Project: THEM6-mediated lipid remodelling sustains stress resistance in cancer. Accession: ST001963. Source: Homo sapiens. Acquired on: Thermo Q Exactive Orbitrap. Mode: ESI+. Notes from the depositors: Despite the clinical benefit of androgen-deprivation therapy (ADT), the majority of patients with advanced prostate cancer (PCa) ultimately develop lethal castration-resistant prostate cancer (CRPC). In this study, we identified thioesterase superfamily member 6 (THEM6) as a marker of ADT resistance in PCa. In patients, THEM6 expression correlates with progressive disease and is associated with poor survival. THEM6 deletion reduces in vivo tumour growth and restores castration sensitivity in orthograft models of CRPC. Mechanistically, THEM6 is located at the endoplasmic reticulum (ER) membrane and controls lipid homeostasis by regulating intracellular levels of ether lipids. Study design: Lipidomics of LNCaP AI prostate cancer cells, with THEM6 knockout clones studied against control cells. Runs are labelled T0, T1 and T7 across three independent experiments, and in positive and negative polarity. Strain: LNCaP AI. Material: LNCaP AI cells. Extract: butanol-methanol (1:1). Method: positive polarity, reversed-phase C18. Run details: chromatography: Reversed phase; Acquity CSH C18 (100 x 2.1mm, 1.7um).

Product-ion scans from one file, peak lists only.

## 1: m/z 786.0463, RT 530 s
x=184.0735 y=100

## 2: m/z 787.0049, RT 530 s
x=184.0735 y=100

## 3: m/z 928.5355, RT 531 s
x=808.5811 y=100
x=625.5161 y=62
x=749.5026 y=44
x=146.9822 y=28
x=86.0969 y=12
x=603.5279 y=11
x=368.8222 y=7
x=130.8433 y=7
x=91.0234 y=7
x=202.8954 y=7

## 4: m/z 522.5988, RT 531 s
x=522.5980 y=100
x=265.2721 y=4
x=266.2746 y=3
x=264.2684 y=3
x=411.3470 y=2
x=420.1049 y=2
x=179.8373 y=2
x=159.9091 y=2

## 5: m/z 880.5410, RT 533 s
x=782.5569 y=100
x=146.9818 y=51
x=723.4916 y=49
x=599.5011 y=30
x=254.9676 y=23
x=163.1814 y=21
x=184.0745 y=19

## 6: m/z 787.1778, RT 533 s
x=184.0735 y=100
x=185.0770 y=5

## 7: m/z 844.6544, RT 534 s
x=184.0735 y=100
x=659.5872 y=12
x=786.5981 y=10

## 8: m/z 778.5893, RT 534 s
x=116.1435 y=100

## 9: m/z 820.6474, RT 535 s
x=184.0735 y=100

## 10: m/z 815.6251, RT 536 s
x=184.0735 y=100
x=185.0770 y=30
x=631.5664 y=27
x=186.0780 y=24

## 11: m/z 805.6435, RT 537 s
x=577.5211 y=100
x=88.1120 y=43
x=620.5649 y=12
x=578.5223 y=10
x=338.2458 y=7
x=154.1176 y=7
x=658.4440 y=7
x=131.8432 y=7
x=539.1330 y=6
x=57.9669 y=6

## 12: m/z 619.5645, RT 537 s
x=619.5688 y=100
x=81.0699 y=14
x=95.0855 y=12
x=97.1014 y=11
x=109.1013 y=11
x=83.0856 y=10
x=504.8408 y=8
x=85.1011 y=8
x=328.3416 y=8
x=57.0702 y=7

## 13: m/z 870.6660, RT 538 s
x=184.0734 y=100
x=724.8361 y=7
x=862.8531 y=6
x=222.8256 y=6
x=258.1436 y=5
x=119.0975 y=5
x=87.0612 y=5

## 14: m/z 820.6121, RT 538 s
x=184.0735 y=100

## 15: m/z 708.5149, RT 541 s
x=607.3934 y=100
x=551.3282 y=83
x=495.2679 y=48
x=663.4502 y=42
x=495.2006 y=12
x=608.3223 y=11
x=537.5008 y=11
x=87.9016 y=10
x=113.1255 y=9

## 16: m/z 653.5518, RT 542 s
x=653.5460 y=100
x=83.0856 y=29
x=109.1014 y=27
x=428.6630 y=24
x=540.0892 y=23
x=296.1219 y=21
x=96.0808 y=21
x=151.8870 y=21
x=187.0752 y=21
x=338.8973 y=18

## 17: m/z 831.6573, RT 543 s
x=603.5365 y=100
x=88.1125 y=18
x=184.0734 y=15
x=557.7812 y=11
x=766.7064 y=10
x=308.2909 y=10
x=152.1842 y=10
x=302.2699 y=9
x=338.0042 y=9
x=176.9927 y=8

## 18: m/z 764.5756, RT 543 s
x=102.1279 y=100
x=184.0737 y=12

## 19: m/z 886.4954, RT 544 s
x=788.5193 y=100

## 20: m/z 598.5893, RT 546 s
x=59.0608 y=100

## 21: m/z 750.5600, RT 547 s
x=88.1122 y=100
x=184.0735 y=7

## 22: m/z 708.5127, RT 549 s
x=551.3244 y=100
x=607.3912 y=90
x=495.2631 y=50
x=663.4489 y=49
x=404.7102 y=14
x=468.1316 y=13
x=551.2444 y=13
x=196.9136 y=12
x=91.8986 y=12
x=69.9120 y=11

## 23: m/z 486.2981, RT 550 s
x=91.3673 y=100
x=367.8531 y=16
x=67.5159 y=15
x=79.7331 y=14
x=95.5079 y=13
x=85.0191 y=12
x=60.9896 y=12
x=69.8013 y=12
x=56.6504 y=11

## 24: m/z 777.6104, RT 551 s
x=184.0735 y=100
x=185.0769 y=31
x=386.2769 y=29
x=385.2734 y=25
x=186.0778 y=23
x=392.2915 y=8
x=393.2954 y=5
x=777.6086 y=5
x=116.1435 y=5
x=389.3049 y=5

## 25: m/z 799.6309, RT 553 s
x=184.0735 y=100
x=185.0768 y=5

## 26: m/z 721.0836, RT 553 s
x=184.0734 y=100
x=185.0769 y=4

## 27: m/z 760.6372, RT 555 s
x=184.0735 y=100

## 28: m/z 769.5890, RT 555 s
x=184.0735 y=100
x=629.5510 y=51
x=710.5188 y=8
x=86.0965 y=5

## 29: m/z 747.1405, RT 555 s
x=184.0734 y=100
x=185.0768 y=5

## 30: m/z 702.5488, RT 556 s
x=339.2894 y=100
x=311.2588 y=18
x=608.8834 y=12
x=288.7422 y=11
x=230.7383 y=10
x=93.9478 y=9
x=70.9924 y=9

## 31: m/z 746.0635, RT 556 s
x=184.0734 y=100

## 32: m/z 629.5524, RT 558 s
x=629.5531 y=100
x=67.0545 y=15
x=81.0701 y=13
x=395.9219 y=12
x=332.7795 y=11
x=347.0092 y=11

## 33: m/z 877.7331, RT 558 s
x=184.0736 y=100
x=746.6048 y=8
x=635.2819 y=5
x=71.8756 y=4

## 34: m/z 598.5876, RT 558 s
x=59.0608 y=100
x=87.9102 y=5
x=497.8711 y=5
x=322.8688 y=5
x=78.0681 y=5
x=355.8301 y=4
x=134.0056 y=4

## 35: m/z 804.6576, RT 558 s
x=184.0734 y=100
x=746.5994 y=11

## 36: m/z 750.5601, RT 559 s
x=88.1122 y=100
x=184.0735 y=89
x=186.0779 y=43
x=185.0770 y=40
x=187.0816 y=8

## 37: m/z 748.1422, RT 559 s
x=184.0735 y=100
x=185.0770 y=16

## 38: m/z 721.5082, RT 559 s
x=184.0735 y=100
x=185.0771 y=12
x=59.0608 y=5

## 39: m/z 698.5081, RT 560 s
x=164.0088 y=100
x=655.4694 y=65
x=698.5042 y=64
x=59.0494 y=44
x=93.0544 y=41
x=83.9993 y=41
x=86.9401 y=40
x=52.0156 y=38

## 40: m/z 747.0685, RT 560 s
x=184.0735 y=100
x=185.0770 y=4

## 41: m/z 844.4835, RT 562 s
x=746.5078 y=100
x=184.0739 y=6
x=249.8077 y=5
x=306.7607 y=4
x=360.2626 y=4
x=635.6028 y=4

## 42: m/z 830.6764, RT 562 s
x=184.0737 y=100
x=645.5826 y=15
x=772.6144 y=7
x=311.0278 y=5
x=799.6335 y=5
x=427.4971 y=4
x=542.1300 y=4
x=63.0637 y=4

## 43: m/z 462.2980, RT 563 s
x=155.0099 y=100
x=360.6401 y=95
x=309.5837 y=80
x=153.7098 y=79
x=52.0197 y=76
x=129.6902 y=67
x=55.8495 y=63
x=72.2579 y=60
x=63.0941 y=60

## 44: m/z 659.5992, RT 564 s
x=659.5971 y=100
x=95.0854 y=23
x=106.0653 y=21
x=225.1035 y=16
x=67.0546 y=15
x=548.6907 y=12
x=99.0923 y=12
x=244.7668 y=11
x=195.1878 y=10
x=548.3334 y=10

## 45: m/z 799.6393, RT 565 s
x=184.0735 y=100
x=185.0769 y=10

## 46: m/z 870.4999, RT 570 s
x=772.5231 y=100
x=184.0741 y=9
x=751.9169 y=6
x=129.0786 y=5
x=538.2538 y=5
x=402.1055 y=5
x=626.7451 y=5
x=90.0995 y=5
x=540.9053 y=4
x=664.6913 y=4

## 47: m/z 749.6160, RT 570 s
x=184.0734 y=100
x=185.0772 y=36
x=186.0779 y=26
x=88.1121 y=15
x=707.4943 y=7
x=164.0076 y=6

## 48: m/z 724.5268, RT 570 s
x=681.4794 y=100
x=164.0087 y=73
x=724.5192 y=54
x=120.9665 y=26
x=363.8163 y=14
x=438.3021 y=13
x=279.2672 y=13
x=552.9107 y=13
x=336.2487 y=12
x=181.1104 y=10

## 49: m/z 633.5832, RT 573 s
x=633.5777 y=100
x=57.0704 y=16
x=95.0857 y=16
x=196.9301 y=13
x=83.0854 y=13
x=67.0546 y=13
x=267.2331 y=13
x=88.9444 y=12
x=522.4452 y=12
x=153.9009 y=10

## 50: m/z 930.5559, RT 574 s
x=810.5919 y=100
x=627.5284 y=70
x=751.5209 y=61
x=146.9817 y=35
x=581.2480 y=19
x=660.6038 y=19
x=443.0378 y=17
x=105.0043 y=16
x=227.1574 y=16

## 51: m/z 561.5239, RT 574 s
x=121.1016 y=100
x=83.0856 y=97
x=542.4292 y=94
x=81.0702 y=66
x=353.4226 y=65
x=133.0235 y=65
x=67.0543 y=63
x=98.8944 y=61
x=71.0858 y=58

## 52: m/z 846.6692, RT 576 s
x=184.0735 y=100
x=661.6058 y=27
x=788.6191 y=9
x=705.5778 y=5

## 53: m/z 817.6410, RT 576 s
x=184.0735 y=100
x=185.0771 y=29
x=186.0776 y=17
x=633.5806 y=15

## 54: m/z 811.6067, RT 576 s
x=184.0735 y=100

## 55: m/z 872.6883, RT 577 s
x=184.0733 y=100
x=814.6292 y=7

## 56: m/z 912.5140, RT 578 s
x=814.5323 y=100
x=449.2993 y=9
x=541.2454 y=8
x=238.7821 y=7
x=908.1671 y=7
x=524.5151 y=6
x=296.7172 y=6

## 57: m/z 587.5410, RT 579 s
x=91.3661 y=100
x=81.0698 y=70
x=144.6553 y=55
x=269.6882 y=53
x=191.8212 y=46
x=209.4418 y=45
x=142.6975 y=45
x=127.2718 y=44
x=70.4108 y=42
x=72.2356 y=41

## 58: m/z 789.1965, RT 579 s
x=184.0735 y=100
x=185.0770 y=5

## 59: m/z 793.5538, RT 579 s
x=652.5352 y=100
x=164.0083 y=76
x=184.0734 y=37
x=793.5580 y=35
x=750.5095 y=29
x=120.9659 y=25
x=186.0781 y=21
x=630.5550 y=18
x=185.0775 y=11
x=651.5313 y=9

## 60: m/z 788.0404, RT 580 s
x=184.0735 y=100

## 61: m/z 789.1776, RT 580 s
x=184.0735 y=100
x=185.0770 y=5

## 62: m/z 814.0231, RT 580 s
x=184.0735 y=100

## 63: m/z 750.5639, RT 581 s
x=88.1122 y=100
x=164.0083 y=6

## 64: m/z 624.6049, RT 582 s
x=59.0608 y=100

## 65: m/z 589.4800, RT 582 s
x=589.4763 y=100
x=91.3752 y=13
x=330.4974 y=5
x=106.7584 y=4
x=66.6781 y=3
x=77.9429 y=3
x=59.0608 y=3
x=62.3890 y=3

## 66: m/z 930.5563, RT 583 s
x=810.5995 y=100
x=627.5290 y=57
x=751.5199 y=54
x=615.0262 y=14
x=138.1525 y=14
x=507.1732 y=13
x=83.8927 y=10
x=96.8832 y=10

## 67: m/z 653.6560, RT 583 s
x=88.1122 y=100

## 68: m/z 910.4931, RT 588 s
x=790.5331 y=100

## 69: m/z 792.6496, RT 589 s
x=184.0735 y=100
x=792.6434 y=6

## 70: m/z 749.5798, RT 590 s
x=184.0735 y=100
x=608.5602 y=34
x=185.0770 y=14
x=607.5573 y=9
x=606.5544 y=8

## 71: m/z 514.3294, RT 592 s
x=91.3660 y=100
x=463.5860 y=59
x=339.8266 y=51
x=319.5281 y=51
x=121.1652 y=45
x=154.2497 y=45
x=196.4871 y=45
x=214.5249 y=44
x=216.3643 y=42
x=185.0914 y=42

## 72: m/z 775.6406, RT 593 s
x=184.0734 y=100
x=59.0608 y=66
x=185.0770 y=12
x=634.5740 y=9

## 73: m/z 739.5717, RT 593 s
x=739.5691 y=100
x=236.2369 y=6
x=264.2687 y=3
x=265.2725 y=3
x=237.2415 y=2
x=559.5675 y=1
x=247.9507 y=1

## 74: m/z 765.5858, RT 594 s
x=765.5857 y=100
x=102.1279 y=62
x=262.2526 y=36
x=263.2560 y=27
x=432.9828 y=6
x=277.9087 y=5
x=145.0916 y=5
x=312.2298 y=5

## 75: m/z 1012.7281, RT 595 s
x=1012.7278 y=100
x=262.2512 y=4
x=348.1449 y=4
x=206.0882 y=3
x=301.2428 y=3
x=104.8500 y=3
x=183.9018 y=3
x=83.0080 y=3

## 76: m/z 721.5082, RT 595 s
x=59.0607 y=100
x=184.0730 y=80
x=185.0771 y=13
x=453.2821 y=11
x=580.4844 y=10
x=539.1793 y=9
x=173.9212 y=8
x=154.1764 y=8
x=199.9971 y=8
x=95.1087 y=7

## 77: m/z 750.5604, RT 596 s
x=88.1122 y=100
x=184.0736 y=29
x=185.0767 y=5

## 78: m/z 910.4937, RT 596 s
x=790.5351 y=100
x=623.2651 y=11
x=65.3274 y=9
x=113.2224 y=9
x=106.3421 y=9
x=78.5620 y=8
x=107.1036 y=8
x=79.7917 y=8

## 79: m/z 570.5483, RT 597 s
x=570.5488 y=100
x=95.0854 y=17
x=225.2201 y=12
x=133.0868 y=11
x=57.0702 y=10
x=109.1013 y=9
x=272.2942 y=9
x=89.0597 y=8
x=253.0892 y=8
x=71.0856 y=7

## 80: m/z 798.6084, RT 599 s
x=184.0733 y=100

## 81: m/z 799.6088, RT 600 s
x=184.0735 y=100
x=185.0770 y=10

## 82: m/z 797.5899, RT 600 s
x=184.0734 y=100
x=656.5674 y=10

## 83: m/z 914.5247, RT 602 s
x=816.5493 y=100
x=794.5991 y=8
x=816.4134 y=7
x=146.9829 y=6
x=183.0522 y=5
x=735.5215 y=5
x=325.8138 y=5
x=775.1694 y=5
x=209.9626 y=5
x=449.7293 y=5

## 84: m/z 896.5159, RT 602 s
x=798.5389 y=100

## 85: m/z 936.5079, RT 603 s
x=816.5461 y=100
x=188.2186 y=13
x=602.1611 y=12
x=377.9290 y=12
x=237.0586 y=11

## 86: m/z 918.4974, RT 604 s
x=798.5391 y=100
x=184.0727 y=8
x=463.0966 y=6
x=121.9681 y=5

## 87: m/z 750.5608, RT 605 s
x=184.0734 y=100
x=185.0769 y=23
x=88.1121 y=8
x=186.0779 y=8

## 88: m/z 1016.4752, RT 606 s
x=798.5386 y=100
x=918.4922 y=30
x=881.9504 y=11
x=331.3662 y=9
x=363.1674 y=8
x=319.9954 y=7
x=165.0562 y=7

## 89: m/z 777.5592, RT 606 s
x=184.0733 y=100
x=734.5166 y=91
x=164.0085 y=60
x=777.5569 y=39
x=636.5397 y=36
x=185.0769 y=33
x=120.9662 y=31
x=186.0780 y=22
x=145.9980 y=14
x=466.2394 y=7

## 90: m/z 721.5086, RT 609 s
x=59.0608 y=100
x=184.0742 y=26
x=131.8659 y=7
x=137.0473 y=7

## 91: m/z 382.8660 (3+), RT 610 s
x=284.8890 y=100
x=164.9302 y=66
x=266.8783 y=46
x=262.9071 y=19
x=142.9482 y=10
x=244.8967 y=8
x=364.8555 y=6
x=346.8452 y=5
x=382.8658 y=4

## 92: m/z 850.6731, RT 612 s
x=850.6748 y=100
x=184.0736 y=40
x=575.3643 y=2

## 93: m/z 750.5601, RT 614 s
x=184.0735 y=100
x=88.1122 y=84
x=185.0771 y=24
x=186.0786 y=9

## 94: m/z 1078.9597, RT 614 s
x=648.6297 y=100
x=666.6404 y=29
x=282.2788 y=15
x=630.6121 y=13
x=300.2917 y=12
x=264.2677 y=7
x=318.3053 y=5
x=649.6329 y=4

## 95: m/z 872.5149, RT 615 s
x=774.5388 y=100

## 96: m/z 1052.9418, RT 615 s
x=622.6118 y=100
x=640.6219 y=20
x=282.2795 y=9
x=300.2891 y=9
x=604.6032 y=7
x=318.2982 y=6
x=264.2691 y=5
x=225.2330 y=5
x=924.0166 y=5
x=656.6721 y=4

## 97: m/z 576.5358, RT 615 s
x=361.0157 y=100
x=118.3293 y=88
x=71.0138 y=86
x=82.4662 y=86
x=128.5089 y=85
x=94.8316 y=83
x=63.3891 y=83
x=62.3937 y=79
x=50.0222 y=78
x=55.1721 y=77

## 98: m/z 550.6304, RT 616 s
x=550.6293 y=100
x=107.0490 y=6
x=150.0631 y=6
x=149.0600 y=6
x=167.0713 y=5
x=325.3321 y=3
x=355.3469 y=3
x=189.1733 y=3

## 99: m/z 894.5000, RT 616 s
x=774.5412 y=100
x=184.0739 y=35
x=832.3945 y=7
x=301.2049 y=6
x=746.6853 y=6
x=77.0740 y=6
x=139.8343 y=6
x=68.9477 y=6
x=247.8711 y=6

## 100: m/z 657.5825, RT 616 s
x=657.5756 y=100
x=401.1212 y=31
x=655.3451 y=27
x=362.9686 y=26
x=622.0413 y=25
x=195.7846 y=24
x=556.5093 y=24
x=540.4442 y=22
x=324.6972 y=20
x=143.1533 y=19
